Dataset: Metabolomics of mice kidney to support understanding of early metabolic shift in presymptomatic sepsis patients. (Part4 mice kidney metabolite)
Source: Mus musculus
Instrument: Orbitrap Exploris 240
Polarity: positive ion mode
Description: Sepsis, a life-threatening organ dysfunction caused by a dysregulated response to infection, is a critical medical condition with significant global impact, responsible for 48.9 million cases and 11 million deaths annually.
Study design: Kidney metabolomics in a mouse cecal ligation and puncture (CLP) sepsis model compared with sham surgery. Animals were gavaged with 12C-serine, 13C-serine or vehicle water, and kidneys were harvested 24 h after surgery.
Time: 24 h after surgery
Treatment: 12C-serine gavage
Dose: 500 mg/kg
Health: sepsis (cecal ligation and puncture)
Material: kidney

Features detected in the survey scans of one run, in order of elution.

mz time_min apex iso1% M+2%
185.128 6.26 1.4e6 - -
239.137 6.26 1.2e6 - -
515.794 6.26 7.4e5 52 -
607.273 6.26 5.8e5 - -
530.294 6.26 5.1e5 - -
681.352 6.26 4.8e5 86 -
317.111 6.26 4.7e5 - -
580.806 6.26 4.6e5 55 -
604.831 6.26 4.5e5 98 -
777.398 6.26 4.1e5 - -
579.323 6.26 4.0e5 - -
413.201 6.26 3.7e5 - -
366.166 6.26 3.3e5 - -
282.142 6.26 2.8e5 - -
391.219 6.26 2.7e5 - -
202.107 6.27 2.2e6 - -
761.905 6.27 9.3e5 83 -
363.243 6.27 5.9e5 39 -
523.292 6.27 4.3e5 - -
216.123 6.28 1.2e6 - -
502.324 6.28 8.4e5 - -
320.164 6.28 7.3e5 - -
224.089 6.28 6.8e5 - -
634.343 6.28 6.4e5 78 -
553.279 6.28 6.1e5 79 -
297.144 6.28 4.7e5 - -
209.138 6.28 4.7e5 - -
582.323 6.28 4.3e5 - -
560.665 6.28 3.0e5 138 -
357.213 6.28 2.9e5 - -
500.585 6.29 1.7e6 92 -
483.620 6.29 1.5e6 85 -
625.003 6.29 1.4e6 106 -
316.187 6.29 9.9e5 - -
329.218 6.29 9.0e5 - -
577.291 6.29 6.5e5 - -
362.218 6.29 6.2e5 - -
724.926 6.29 4.9e5 - -
403.219 6.29 4.7e5 - -
729.383 6.29 4.4e5 73 -
90.055 6.29 2.5e5 - -
341.181 6.31 1.7e6 - -
606.323 6.31 1.3e6 67 -
182.079 6.31 1.3e6 - -
648.682 6.31 1.2e6 124 -
495.756 6.31 1.2e6 - -
481.941 6.31 1.1e6 90 -
750.374 6.31 1.0e6 87 -
527.355 6.31 8.8e5 39 -
293.150 6.31 8.3e5 - -
539.303 6.31 8.0e5 - -
722.407 6.31 7.9e5 86 -
659.372 6.31 6.8e5 26 -
781.444 6.31 6.5e5 - -
430.266 6.31 6.5e5 - -
509.299 6.31 6.5e5 - -
532.290 6.31 5.9e5 - -
371.193 6.31 5.2e5 - -
492.318 6.31 4.5e5 - -
227.175 6.31 4.3e5 - -
797.935 6.31 3.7e5 - -
688.363 6.31 3.5e5 - -
571.307 6.31 3.5e5 - -
690.589 6.31 3.1e5 - -
539.971 6.31 2.6e5 - -
72.081 6.32 2.2e6 - -
441.788 6.32 1.8e6 52 -
490.910 6.32 1.4e6 64 -
743.456 6.32 1.4e6 108 -
735.862 6.32 9.2e5 91 -
213.160 6.32 8.6e5 - -
409.208 6.32 8.3e5 - -
554.647 6.32 8.2e5 53 -
85.065 6.32 8.2e5 - -
324.190 6.32 8.1e5 - -
723.379 6.32 8.1e5 62 -
269.126 6.32 6.9e5 - -
330.143 6.32 6.8e5 - -
132.102 6.32 6.3e5 - -
185.165 6.32 5.3e5 - -
726.730 6.32 5.1e5 118 -
832.438 6.32 4.4e5 167 -
505.620 6.32 4.0e5 - -
345.214 6.32 2.6e5 - -
308.161 6.33 2.0e6 - -
380.218 6.33 1.2e6 - -
460.313 6.33 1.2e6 20 -
500.356 6.33 1.1e6 29 -
673.039 6.33 8.4e5 105 -
239.137 6.33 8.0e5 - -
359.266 6.33 7.7e5 - -
300.192 6.33 7.2e5 - -
642.315 6.33 6.1e5 67 -
289.116 6.33 5.6e5 - -
531.315 6.33 5.1e5 - -
509.276 6.33 4.4e5 - -
687.032 6.33 4.4e5 95 -
662.627 6.33 3.4e5 - -
659.610 6.33 3.0e5 - -
120.081 6.34 1.8e6 - -
259.105 6.34 1.7e6 - -
467.287 6.34 1.4e6 - -
295.165 6.34 1.4e6 - -
898.632 6.34 1.0e6 - -
898.832 6.34 9.6e5 - -
593.780 6.34 8.7e5 - -
379.712 6.34 8.1e5 - -
898.431 6.34 7.3e5 - -
387.272 6.34 7.2e5 - -
612.845 6.34 4.5e5 - -
353.722 6.34 4.2e5 - -
662.377 6.34 3.0e5 - -
230.102 6.34 2.8e5 - -
130.159 6.35 2.1e6 - -
678.340 6.35 1.3e6 60 -
458.309 6.35 8.0e5 - -
480.769 6.35 6.5e5 - -
633.678 6.35 6.1e5 89 -
460.275 6.35 5.8e5 - -
332.218 6.35 4.1e5 - -
694.905 6.35 3.4e5 - -
360.202 6.35 3.2e5 - -
598.393 6.36 2.1e6 33 -
327.201 6.36 1.9e6 - -
726.895 6.36 1.9e6 67 -
627.839 6.36 1.7e6 - -
627.591 6.36 1.7e6 51 -
573.813 6.36 1.5e6 58 -
299.700 6.36 1.4e6 34 -
375.159 6.36 1.4e6 22 -
441.264 6.36 1.2e6 42 -
821.444 6.36 8.4e5 91 -
503.325 6.36 8.1e5 - -
460.240 6.36 7.6e5 - -
467.734 6.36 7.5e5 45 -
836.453 6.36 7.3e5 83 -
593.317 6.36 7.2e5 54 -
564.986 6.36 5.6e5 - -
452.255 6.36 5.4e5 - -
547.966 6.36 5.3e5 101 -
395.727 6.36 4.7e5 47 -
781.393 6.36 4.7e5 64 -
450.749 6.36 4.4e5 - -
212.092 6.36 3.6e5 - -
737.885 6.36 3.5e5 38 -
562.292 6.36 3.5e5 - -
419.226 6.36 3.4e5 - -
659.353 6.36 3.3e5 - -
689.856 6.36 3.0e5 117 -
172.133 6.36 2.7e5 - -
486.244 6.37 2.1e6 50 -
565.304 6.37 1.4e6 82 -
590.334 6.37 1.3e6 112 -
563.851 6.37 1.2e6 53 -
244.154 6.37 9.1e5 - -
319.140 6.37 9.1e5 - -
287.137 6.37 8.0e5 - -
373.245 6.37 7.3e5 - -
346.180 6.37 6.9e5 - -
435.264 6.37 5.7e5 - -
284.147 6.37 5.1e5 - -
620.375 6.37 4.6e5 - -
522.291 6.37 4.1e5 121 -
474.293 6.37 4.1e5 - -
536.803 6.37 4.0e5 - -
492.289 6.37 4.0e5 - -
569.990 6.37 3.9e5 62 -
473.203 6.37 3.9e5 - -
330.202 6.37 3.5e5 - -
395.227 6.37 3.1e5 - -
707.894 6.37 2.9e5 - -
497.235 6.37 2.8e5 - -
654.786 6.38 1.4e6 73 -
272.186 6.38 1.2e6 - -
329.150 6.38 1.0e6 - -
507.267 6.38 9.2e5 - -
333.156 6.38 8.4e5 - -
404.193 6.38 5.0e5 - -
261.127 6.38 4.4e5 - -
253.164 6.38 3.9e5 - -
645.350 6.38 3.8e5 - -
595.005 6.38 3.7e5 - -
779.728 6.38 3.3e5 109 -
482.741 6.38 3.3e5 - -
659.385 6.38 3.2e5 - -
366.202 6.39 1.4e6 19 -
476.238 6.39 6.9e5 - -
475.988 6.39 6.0e5 68 -
576.827 6.39 5.7e5 62 -
532.778 6.39 5.0e5 - -
628.692 6.39 4.8e5 - -
950.969 6.39 3.8e5 - -
388.184 6.39 3.4e5 - -
421.281 6.39 3.4e5 - -
641.977 6.39 2.9e5 - -
687.336 6.41 1.4e6 78 -
379.222 6.41 1.2e6 - -
621.289 6.41 9.9e5 - -
610.636 6.41 7.4e5 109 -
627.319 6.41 6.2e5 - -
